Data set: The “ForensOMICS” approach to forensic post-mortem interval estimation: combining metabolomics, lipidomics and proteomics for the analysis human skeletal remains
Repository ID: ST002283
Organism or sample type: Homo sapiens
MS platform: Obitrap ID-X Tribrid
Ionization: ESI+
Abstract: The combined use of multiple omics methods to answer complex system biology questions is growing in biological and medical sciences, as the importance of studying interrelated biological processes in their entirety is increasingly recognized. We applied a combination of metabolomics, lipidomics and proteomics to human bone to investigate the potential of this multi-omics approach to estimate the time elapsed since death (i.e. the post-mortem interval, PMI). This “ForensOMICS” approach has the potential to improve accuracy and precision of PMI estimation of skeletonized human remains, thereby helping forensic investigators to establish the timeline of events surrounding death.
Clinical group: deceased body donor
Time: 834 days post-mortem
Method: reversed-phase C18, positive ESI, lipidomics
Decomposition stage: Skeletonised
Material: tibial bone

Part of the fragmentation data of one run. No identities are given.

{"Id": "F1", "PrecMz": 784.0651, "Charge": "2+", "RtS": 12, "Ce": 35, "peaks": [[133.0860,10],[133.4050,9],[173.4614,100],[217.3155,9],[246.0822,10],[639.7303,13],[1337.1699,11]]}

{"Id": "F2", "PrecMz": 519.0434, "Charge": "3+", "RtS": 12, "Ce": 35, "peaks": [[133.0858,33],[138.9144,7],[148.1903,9],[156.4991,8],[173.4554,63],[173.4649,100],[177.1122,11],[221.1398,11],[228.2725,11],[228.2981,10],[279.7054,10],[321.8251,11],[363.4519,10],[376.8219,12],[503.3066,42],[727.2523,13],[983.6248,12],[1216.2863,12]]}

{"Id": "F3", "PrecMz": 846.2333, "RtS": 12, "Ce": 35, "peaks": [[94.9275,43],[94.9316,46],[95.0685,42],[104.8770,55],[109.0258,55],[109.9725,56],[185.1428,92],[188.2206,98],[195.0854,94],[233.1148,100],[771.1951,98]]}

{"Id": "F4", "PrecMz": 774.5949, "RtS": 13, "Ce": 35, "peaks": [[89.0595,73],[105.1031,33],[106.0350,28],[133.0859,83],[201.2541,39],[209.9775,41],[212.8638,39],[234.0316,46],[240.1015,43],[416.9846,49],[774.5885,100]]}

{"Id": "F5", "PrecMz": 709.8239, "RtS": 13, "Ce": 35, "peaks": [[86.0299,22],[89.0574,25],[89.0602,100],[102.0569,21],[115.9540,21],[133.0867,43],[320.2880,24],[384.1465,39],[440.2094,41],[496.2741,68],[664.4642,42],[669.6559,26]]}

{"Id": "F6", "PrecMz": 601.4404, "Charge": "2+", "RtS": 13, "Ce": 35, "peaks": [[110.5276,14],[117.3782,13],[129.7355,13],[133.0857,100],[134.0893,18],[165.9756,17],[172.7478,16],[173.4568,72],[173.4658,37],[177.1121,34],[221.1382,22],[240.3490,16],[244.9338,19],[316.8810,19],[331.0797,17],[417.2600,23],[438.6695,21],[509.3292,19],[591.1268,24],[761.2876,21],[812.1506,21],[919.2239,22],[959.1227,19],[1158.0934,20]]}

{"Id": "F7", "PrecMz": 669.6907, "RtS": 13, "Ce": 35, "peaks": [[88.4808,11],[90.8368,12],[99.0117,12],[99.2778,12],[101.3597,12],[104.8199,11],[133.0856,15],[147.3284,13],[147.3385,18],[147.3475,18],[147.3570,47],[147.3665,24],[147.3762,15],[147.3862,15],[161.5940,13],[173.4600,100],[175.7796,11],[198.7266,12],[331.9714,13]]}

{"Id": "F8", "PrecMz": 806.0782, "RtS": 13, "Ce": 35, "peaks": [[89.0596,100],[133.0859,80],[144.8759,38],[147.8786,44],[199.0383,50],[200.1728,48],[213.8183,50],[242.8854,39],[256.1217,48],[276.1213,51],[706.7952,55]]}

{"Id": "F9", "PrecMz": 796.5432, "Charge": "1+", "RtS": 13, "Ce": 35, "peaks": [[166.1424,19],[166.1514,29],[184.7980,24],[227.2014,33],[230.2273,26],[399.2030,27],[416.2507,31],[796.5460,100]]}

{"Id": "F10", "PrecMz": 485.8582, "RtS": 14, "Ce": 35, "peaks": [[72.0041,42],[89.0596,89],[133.0862,100],[147.9571,52],[316.3305,53],[325.8048,46],[467.1501,63]]}

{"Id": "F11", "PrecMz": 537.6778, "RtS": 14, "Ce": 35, "peaks": [[89.0596,100],[329.6984,47],[349.3657,47],[396.2867,43],[405.0649,47]]}

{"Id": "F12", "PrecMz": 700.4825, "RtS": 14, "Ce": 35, "peaks": [[89.0602,100],[133.0867,82],[208.8904,21],[272.3400,22],[424.0437,18],[437.6775,25],[464.2432,25],[563.2249,20],[571.9131,19],[576.2412,21]]}

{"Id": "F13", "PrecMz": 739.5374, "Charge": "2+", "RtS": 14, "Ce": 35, "peaks": [[127.3589,10],[140.9322,10],[142.8343,14],[148.5227,13],[152.3939,14],[156.8791,13],[173.4555,76],[173.4651,100],[175.5934,11],[190.9376,14],[192.2752,14],[229.8759,15],[251.8802,14],[279.4307,13],[708.3696,16],[1317.1766,19]]}

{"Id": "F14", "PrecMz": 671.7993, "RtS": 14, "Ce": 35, "peaks": [[85.0941,32],[89.0595,100],[102.8797,35],[103.9753,34],[115.1227,36],[133.0861,81],[133.0927,33],[145.9687,36],[151.0511,35],[183.1072,31],[224.8840,35]]}

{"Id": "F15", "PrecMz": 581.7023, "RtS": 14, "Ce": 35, "peaks": [[89.0596,100],[93.0936,48],[133.0855,92],[177.1122,61],[179.1802,52],[188.9802,58],[206.8949,47],[281.7014,50],[296.6839,57],[361.3379,54],[424.1193,53]]}

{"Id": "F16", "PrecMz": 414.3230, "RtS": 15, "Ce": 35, "peaks": [[106.0652,79],[271.1545,100],[388.6822,60],[398.9321,74]]}

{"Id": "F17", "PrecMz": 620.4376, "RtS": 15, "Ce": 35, "peaks": [[79.1075,9],[87.9460,12],[89.0596,29],[101.0073,9],[104.0076,11],[133.0860,25],[146.0410,10],[233.1896,23],[261.1039,11],[277.2163,31],[346.1786,10],[519.4995,10],[528.7234,12],[529.2255,10],[603.4104,25],[620.4404,100]]}

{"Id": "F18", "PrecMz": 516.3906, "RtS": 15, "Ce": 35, "peaks": [[144.1885,83],[230.2208,92],[341.0966,100],[407.0493,98]]}

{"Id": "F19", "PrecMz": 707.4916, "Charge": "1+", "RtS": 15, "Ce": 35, "peaks": [[89.0601,50],[127.9051,24],[133.0867,38],[165.9353,24],[383.1428,48],[439.2073,69],[461.7058,22],[473.8477,21],[495.2700,98],[544.0057,24],[551.3329,48],[605.3706,25],[607.3960,96],[663.4586,100]]}

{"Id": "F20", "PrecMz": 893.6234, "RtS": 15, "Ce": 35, "peaks": [[103.0331,59],[104.8896,47],[131.0198,76],[133.0856,62],[137.0344,68],[150.0575,76],[536.7781,100],[620.6782,93],[690.6732,98],[706.0283,95]]}

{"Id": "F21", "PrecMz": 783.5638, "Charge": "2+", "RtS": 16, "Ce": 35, "peaks": [[140.3761,5],[147.7530,5],[150.6217,5],[152.4683,4],[159.6814,5],[160.5763,6],[167.9936,6],[171.1706,5],[173.4611,100],[224.4459,6],[229.7478,5],[292.6868,8],[369.7182,7],[460.7543,7],[1522.0571,10]]}

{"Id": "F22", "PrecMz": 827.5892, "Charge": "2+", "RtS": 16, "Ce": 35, "peaks": [[144.1088,5],[149.0861,5],[173.4619,100],[173.6191,6],[177.5355,6],[199.8496,6],[302.1196,6],[357.3722,6],[468.2162,8],[733.4670,8],[795.2284,8],[808.5898,8],[848.3600,7],[1051.0436,7],[1161.4255,8]]}

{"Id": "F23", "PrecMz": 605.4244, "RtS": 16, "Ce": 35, "peaks": [[90.0220,9],[108.9191,10],[110.8782,9],[257.9821,10],[367.9031,10],[574.9206,10],[605.4222,100]]}

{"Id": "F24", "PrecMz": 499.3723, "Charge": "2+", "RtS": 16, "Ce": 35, "peaks": [[99.9128,5],[100.8950,4],[104.0869,6],[105.0699,6],[111.9889,5],[125.0610,6],[125.4485,6],[126.0967,5],[141.1040,6],[167.0174,6],[169.5553,8],[173.4593,100],[191.1943,9],[233.5594,8],[247.3869,8],[261.5165,8],[294.8784,24],[362.8670,16],[386.9795,9],[421.5875,9],[567.4827,8],[680.4620,11],[798.8314,8],[915.7379,10]]}

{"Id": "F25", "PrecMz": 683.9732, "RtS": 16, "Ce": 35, "peaks": [[89.0597,100],[120.1378,52],[158.8042,45],[163.8554,42],[359.0275,52],[438.9916,54],[445.0265,46],[515.9209,46],[544.5281,47],[601.8708,53],[681.7440,47]]}

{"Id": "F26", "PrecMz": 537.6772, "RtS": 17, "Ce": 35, "peaks": [[74.9656,58],[89.0594,97],[97.9644,55],[99.0637,55],[129.9164,64],[133.0859,100],[148.8921,58],[270.1882,55],[325.9781,55],[332.2076,58],[387.2346,56],[534.7137,63]]}

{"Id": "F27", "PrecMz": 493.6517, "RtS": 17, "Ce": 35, "peaks": [[89.0596,100],[104.8694,39],[177.1116,50],[387.4062,36],[474.3891,45]]}

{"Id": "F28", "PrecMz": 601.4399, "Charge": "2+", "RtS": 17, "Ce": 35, "peaks": [[129.1724,10],[131.8178,11],[133.0857,74],[135.0363,10],[139.1943,11],[151.3579,13],[161.9503,11],[173.4550,45],[173.4647,100],[174.3412,12],[176.4182,14],[177.1123,29],[189.8110,14],[190.0729,13],[195.1083,13],[226.0300,17],[320.1267,16],[389.8690,17],[412.1897,15],[417.2596,21],[776.8942,16],[991.6412,18]]}

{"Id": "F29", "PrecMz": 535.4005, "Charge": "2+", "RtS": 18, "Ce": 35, "peaks": [[103.2987,7],[104.8550,5],[117.0907,7],[120.8130,6],[133.0858,62],[171.9599,8],[173.4539,22],[173.4635,100],[177.1122,25],[178.8827,7],[182.4189,8],[206.0955,9],[299.0633,12],[357.8483,8],[406.7492,10],[439.3311,10],[729.8238,10],[739.6932,10]]}

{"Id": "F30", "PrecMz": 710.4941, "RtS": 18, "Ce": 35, "peaks": [[89.0602,100],[112.9828,30],[133.0864,43],[199.9816,29],[236.2360,26],[237.2215,31],[431.3139,34],[503.0340,35]]}
